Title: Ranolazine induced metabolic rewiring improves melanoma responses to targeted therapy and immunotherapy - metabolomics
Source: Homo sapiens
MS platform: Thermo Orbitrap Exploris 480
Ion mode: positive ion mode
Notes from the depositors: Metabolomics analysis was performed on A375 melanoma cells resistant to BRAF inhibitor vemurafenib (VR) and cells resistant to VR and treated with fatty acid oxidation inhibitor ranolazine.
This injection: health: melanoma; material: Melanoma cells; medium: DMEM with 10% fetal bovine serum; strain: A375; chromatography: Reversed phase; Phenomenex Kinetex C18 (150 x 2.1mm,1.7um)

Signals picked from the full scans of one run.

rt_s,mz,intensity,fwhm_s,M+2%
43,488.655,5.6e5,2,-
43,342.800,5.5e5,2,-
43,316.824,4.7e5,2,-
43,574.635,4.5e5,2,-
43,354.780,4.5e5,2,-
43,434.691,4.4e5,2,-
43,318.774,4.0e5,2,-
43,284.841,3.9e5,2,-
43,518.720,3.6e5,2,-
43,632.593,3.6e5,2,-
43,414.736,3.6e5,2,-
43,390.709,3.4e5,2,-
43,330.753,3.2e5,2,-
43,432.741,3.0e5,2,-
43,480.747,3.0e5,2,-
43,516.723,2.9e5,4,-
43,690.552,2.7e5,1,-
43,576.679,2.7e5,5,-
43,486.658,2.4e5,1,-
43,496.739,2.3e5,2,-
43,576.632,2.3e5,1,-
43,688.555,2.0e5,1,-
43,570.641,2.0e5,1,-
43,574.682,1.9e5,1,-
43,578.676,1.9e5,5,-
43,598.661,1.9e5,2,-
43,692.549,1.8e5,1,-
43,402.756,1.7e5,1,-
43,656.620,1.6e5,2,-
43,462.759,1.4e5,2,-
43,648.567,1.4e5,1,-
43,424.785,1.4e5,2,-
43,347.996,1.4e5,2,-
43,590.609,1.4e5,2,-
43,660.661,1.3e5,2,-
43,453.924,1.3e5,2,-
43,588.612,1.3e5,1,-
43,596.664,1.3e5,1,-
43,418.777,1.2e5,2,-
43,528.656,1.2e5,1,-
43,628.599,1.2e5,1,-
43,331.921,1.2e5,2,-
43,392.754,1.1e5,2,-
43,447.838,1.1e5,1,-
43,332.798,1.1e5,2,-
43,508.624,1.1e5,1,-
43,534.695,1.1e5,2,-
43,246.868,1.1e5,2,-
43,389.879,1.0e5,2,-
43,438.731,1.0e5,1,-
43,144.952,8.9e4,2,-
43,287.939,8.8e4,2,-
43,251.980,8.4e4,1,-
43,476.688,8.1e4,1,-
43,654.623,7.5e4,1,-
43,207.998,7.4e4,2,-
43,400.806,7.2e5,2,-
43,376.780,5.0e5,2,-
43,344.845,4.8e5,3,-
43,402.803,4.3e5,3,-
43,356.777,4.1e5,2,-
43,458.765,4.1e5,2,-
43,376.732,3.9e5,2,-
43,358.821,2.7e5,5,-
43,358.774,1.6e5,2,-
43,634.638,1.3e5,4,-
43,392.706,1.3e5,1,-
43,658.617,1.3e5,2,-
43,440.777,1.2e5,2,-
43,230.964,1.2e5,5,-
43,450.712,1.1e5,2,-
43,498.736,1.1e5,2,-
43,542.747,1.0e5,2,-
43,532.697,9.8e4,1,-
43,474.739,9.7e4,2,-
43,600.658,9.6e4,2,-
43,636.682,9.3e4,1,-
43,306.871,9.2e4,2,-
43,718.620,8.8e4,2,-
43,150.014,8.5e4,2,-
43,252.946,7.8e4,2,-
43,451.879,7.1e4,2,-
43,278.881,4.3e5,3,-
43,438.780,2.7e5,2,-
43,336.840,2.1e5,3,-
43,520.765,1.8e5,4,-
43,378.824,1.7e5,5,-
43,334.795,1.3e5,2,-
43,638.680,1.2e5,2,-
43,420.822,1.1e5,2,-
43,283.988,1.1e5,2,-
43,193.028,7.3e4,2,-
43,558.739,6.5e4,1,-
43,217.105,8.5e5,3,-
43,404.848,5.3e5,3,-
43,322.863,4.3e5,3,-
43,300.863,2.0e5,5,-
43,498.783,1.5e5,5,-
43,231.084,1.4e5,3,-
43,360.819,1.3e5,2,-
43,464.803,1.0e5,2,-
43,662.706,9.9e4,1,-
44,261.131,3.9e5,3,-
44,114.055,1.5e5,75,-
44,440.825,1.4e5,2,-
44,500.780,9.2e4,2,-
44,560.783,8.3e4,1,-
44,132.066,2.2e5,68,-
44,431.942,1.5e5,2,-
44,244.896,1.5e5,5,-
44,220.019,1.4e5,1,-
44,573.883,7.4e4,1,-
44,502.825,3.2e5,2,-
44,409.960,1.6e5,2,-
44,622.784,1.0e5,1,-
44,152.071,7.5e4,2,-
44,171.085,7.2e4,2,-
44,240.925,6.7e5,4,-
44,283.263,3.4e5,76,-
44,360.884,2.4e5,3,-
44,480.843,2.4e5,1,-
44,144.138,1.8e5,83,-
44,600.802,1.2e5,2,-
44,569.991,1.1e5,2,-
44,169.134,6.8e4,3,-
44,86.060,6.4e4,6,-
44,353.984,6.3e4,2,-
44,279.232,6.3e4,14,-
44,403.249,4.4e4,2,-
45,450.032,6.2e5,2,-
45,178.099,5.6e5,81,-
45,228.232,3.5e5,83,-
45,268.104,1.6e5,1,-
45,304.032,1.3e5,2,-
45,242.248,1.2e5,79,-
45,458.861,1.2e5,3,-
45,269.248,9.7e4,70,-
45,348.070,8.1e4,1,-
45,519.139,7.9e4,8,-
45,117.074,6.9e4,1,-
45,689.950,6.5e4,2,-
45,664.117,6.1e4,3,-
45,164.084,6.0e4,18,-
45,659.139,5.7e4,1,-
45,667.968,5.6e4,2,-
45,168.066,5.2e4,2,-
45,435.295,5.1e4,69,-
45,212.043,6.8e5,2,-
45,72.081,5.9e5,2,-
45,428.037,5.0e5,7,-
45,140.011,3.5e5,3,-
45,187.000,3.2e5,4,-
45,84.044,2.7e5,4,-
45,346.047,2.1e5,2,-
45,338.902,1.5e5,3,-
45,195.123,1.4e5,5,-
45,179.048,1.3e5,2,-
45,126.022,1.3e5,2,-
45,518.296,1.2e5,1,-
45,637.157,1.1e5,2,-
45,213.076,1.0e5,78,-
45,548.009,9.4e4,2,-
45,593.158,9.3e4,7,-
45,291.907,9.0e4,2,-
45,403.214,6.0e4,2,-
45,338.102,5.8e4,2,-
45,113.000,5.6e4,2,-
45,77.023,5.5e4,2,-
45,271.283,4.9e4,16,-
45,222.113,4.2e4,2,-
45,322.993,2.0e5,6,-
45,310.113,1.8e5,2,-
45,171.005,1.1e5,3,-
45,194.048,9.2e4,2,-
45,229.907,8.4e4,5,-
45,333.570,8.3e4,3,-
45,241.155,8.2e4,2,-
45,116.995,8.2e4,3,-
45,275.935,6.8e4,2,-
45,130.123,5.7e4,14,-
45,173.021,5.5e4,1,-
45,98.060,5.3e4,66,-
45,146.081,5.3e4,70,-
45,204.087,5.1e4,1,-
45,187.096,4.9e4,62,-
45,292.103,4.9e4,2,-
45,88.022,4.8e4,4,-
45,201.149,4.6e4,67,-
45,645.986,4.5e4,1,-
46,520.312,2.0e5,2,-
46,309.089,1.9e5,2,-
46,175.090,1.7e5,79,-
46,145.026,1.3e5,2,-
46,615.175,1.2e5,1,-
46,274.092,6.7e4,2,-
46,233.059,6.2e4,2,-
46,204.063,5.1e4,1,-
46,251.070,4.7e4,1,-
46,131.010,4.2e4,1,-
46,143.082,4.6e5,80,-
46,123.055,4.3e5,4,-
46,448.291,4.2e5,4,-
46,534.327,3.2e5,2,-
46,338.065,2.0e5,2,-
46,157.026,1.5e5,3,-
46,120.011,1.0e5,2,-
46,349.118,9.2e4,2,-
46,123.044,6.0e4,4,-
46,462.306,5.7e4,3,-
46,584.307,4.6e4,1,-
46,470.144,4.6e4,2,-
46,176.055,9.0e5,3,-
46,165.055,7.9e5,3,12
46,180.069,3.6e5,1,-
46,218.139,3.3e5,2,-
46,188.035,3.1e5,2,-
46,158.045,2.7e5,3,-
46,150.058,2.3e5,1,-
46,136.076,2.0e5,2,-
46,157.013,1.1e5,78,-
46,88.039,1.0e5,4,-
46,162.058,8.2e4,5,-
46,147.044,7.1e4,2,-
46,79.021,6.4e4,3,-
46,149.027,6.1e4,2,-
46,354.097,5.9e4,3,-
46,75.026,5.9e4,1,-
46,139.003,5.5e4,5,-
46,142.086,5.5e4,5,-
46,158.081,4.9e4,15,-
46,215.016,4.4e5,3,-
46,198.037,4.1e5,3,-
46,270.279,1.8e5,80,-
46,239.149,1.5e5,4,-
46,210.017,8.4e4,2,-
46,464.018,6.9e4,3,-
46,339.978,6.4e4,2,-
46,132.098,6.2e4,4,-
46,285.242,5.3e4,6,-
46,317.996,5.1e4,2,-
47,242.100,2.6e5,3,-
47,236.998,2.3e5,2,-
47,220.019,2.3e5,2,-
47,194.115,2.0e5,2,-
47,138.907,6.3e4,2,-
47,268.264,5.7e4,7,-
47,298.951,5.0e4,2,-
47,157.086,4.8e4,5,-
47,251.889,4.6e4,5,-
47,129.053,4.5e4,4,-
47,173.916,4.1e4,2,-
47,356.957,4.1e4,2,-
47,172.956,4.1e5,5,-
47,284.295,3.5e5,83,-
47,146.165,1.6e5,3,-
47,441.189,1.5e5,14,-
47,341.003,1.3e5,8,-
47,187.133,8.8e4,8,-
47,172.170,8.6e4,77,-
47,96.922,5.5e4,2,-
47,224.886,5.4e4,2,-
47,100.076,5.0e5,99,-
47,174.953,1.3e5,4,-
47,187.126,9.5e4,79,-
47,226.045,7.4e4,3,-
47,180.096,1.7e5,74,-
47,127.087,1.0e5,78,-
47,304.066,5.8e4,3,-
47,171.102,4.3e4,3,-
48,344.059,6.8e5,3,-
48,327.080,3.2e5,2,-
48,305.098,2.5e5,4,-
48,366.041,1.2e5,2,-
48,174.957,5.2e4,10,-
48,388.023,4.9e4,2,-
48,172.060,4.3e4,3,-
48,212.053,2.7e5,2,-
48,190.071,2.1e5,3,-
48,193.930,1.7e5,8,-
48,234.957,1.4e5,6,-
48,365.194,1.3e5,22,-
48,218.984,1.2e5,9,-
48,195.968,1.2e5,12,-
48,97.534,8.2e4,5,-
48,135.003,8.0e4,3,-
48,174.034,6.1e4,3,-
48,270.243,5.8e4,19,-
48,349.062,5.7e4,2,-
48,90.007,5.1e4,13,-
48,205.097,4.8e4,4,-
48,472.001,4.4e4,3,-
48,442.192,4.4e4,6,-
48,450.019,1.6e5,6,-
48,134.039,1.1e5,5,-
48,99.014,9.6e4,2,-
48,429.040,6.5e4,6,-
48,203.007,6.2e4,5,-
48,169.006,4.3e4,1,-
49,74.060,5.9e5,4,-
49,84.044,2.2e5,63,-
49,117.102,1.3e5,5,-
49,168.983,8.2e4,4,-
49,104.071,8.1e4,64,-
49,85.076,7.9e4,3,-
49,76.076,7.0e4,2,-
49,129.102,6.0e4,63,-
49,211.941,5.8e4,4,-
49,403.219,4.5e4,6,-
49,109.996,4.4e4,3,-
49,362.985,1.9e5,6,-
49,177.958,1.8e5,12,-
49,384.967,8.9e4,3,-
49,127.979,8.5e4,5,-
49,589.044,8.1e4,3,-
49,119.001,5.7e4,5,-
49,199.990,4.6e4,2,-
49,176.030,4.4e4,6,-
49,405.009,1.8e5,11,-
49,608.089,1.7e5,3,-
49,630.071,1.2e5,2,-
49,444.032,1.1e5,10,-
49,505.974,8.4e4,11,-
49,652.053,5.6e4,2,-
49,227.128,4.1e4,2,-
49,99.014,9.8e4,2,-
49,426.991,8.2e4,4,-
49,105.520,7.9e4,6,-
49,559.935,4.4e4,6,-
50,145.097,1.0e5,72,-
50,236.957,6.7e4,9,-
50,466.014,4.9e4,4,-
50,182.029,1.3e5,7,-
50,224.948,6.8e4,5,-
50,379.048,5.0e4,8,-
50,190.988,4.9e4,10,-
50,603.024,4.6e4,4,-
50,360.047,4.1e4,2,-
50,86.026,4.1e4,5,-
51,102.553,4.4e4,8,-
51,332.069,4.3e4,1,-
51,307.083,1.4e5,3,-
51,179.048,5.1e4,3,-
51,188.035,4.8e4,3,-
51,374.043,4.3e4,3,-
51,88.023,4.1e4,3,-
51,166.053,5.4e5,3,-
51,309.089,8.6e4,3,-
51,168.102,4.2e4,6,-
52,148.043,5.2e5,3,-
52,333.570,1.0e5,5,-
52,171.101,4.8e4,5,-
52,621.993,5.7e4,5,-
52,214.004,4.8e4,10,-
52,111.521,4.6e4,5,-
52,88.023,4.5e4,2,-
52,194.115,3.3e5,9,-
52,99.014,9.3e4,2,-
52,140.987,4.4e4,3,-
52,185.115,4.1e4,14,-
53,427.221,6.3e4,6,-
53,403.250,5.9e4,60,-
53,159.076,4.1e4,16,-
53,172.977,6.4e5,13,-
53,133.099,6.7e4,5,-
53,128.951,4.8e4,21,-
53,99.512,5.8e5,6,-
54,99.014,8.8e4,1,-
54,255.196,4.2e4,46,-
54,134.106,6.2e4,13,-
54,171.102,4.5e4,5,-
54,71.029,5.1e4,7,-
54,583.946,5.1e4,9,-
54,88.023,4.6e4,2,-
54,142.966,4.2e4,13,-
54,100.014,4.2e4,24,-
55,110.522,5.0e4,8,-
55,170.982,4.3e4,11,-
56,165.055,4.1e5,7,-
56,90.008,9.1e4,11,-
56,168.013,5.8e4,14,-
56,113.017,4.3e4,8,-
56,147.044,4.2e4,7,-
56,549.972,1.7e5,25,-
56,123.044,5.3e4,10,-
56,88.023,4.6e4,2,-
56,483.992,1.7e5,15,-
56,118.050,5.6e4,68,-
56,304.066,4.2e4,8,-
57,213.185,5.9e4,67,-
57,157.086,5.3e4,5,-
57,322.077,5.2e5,8,-
57,133.099,4.7e4,7,-
58,577.967,1.6e5,23,-
58,551.967,5.7e4,18,-
58,314.277,4.1e4,53,-
58,194.115,3.3e5,5,-
58,529.985,2.0e5,29,-
58,221.154,6.8e4,56,-
58,178.991,4.4e4,8,-
58,265.253,7.9e4,72,-
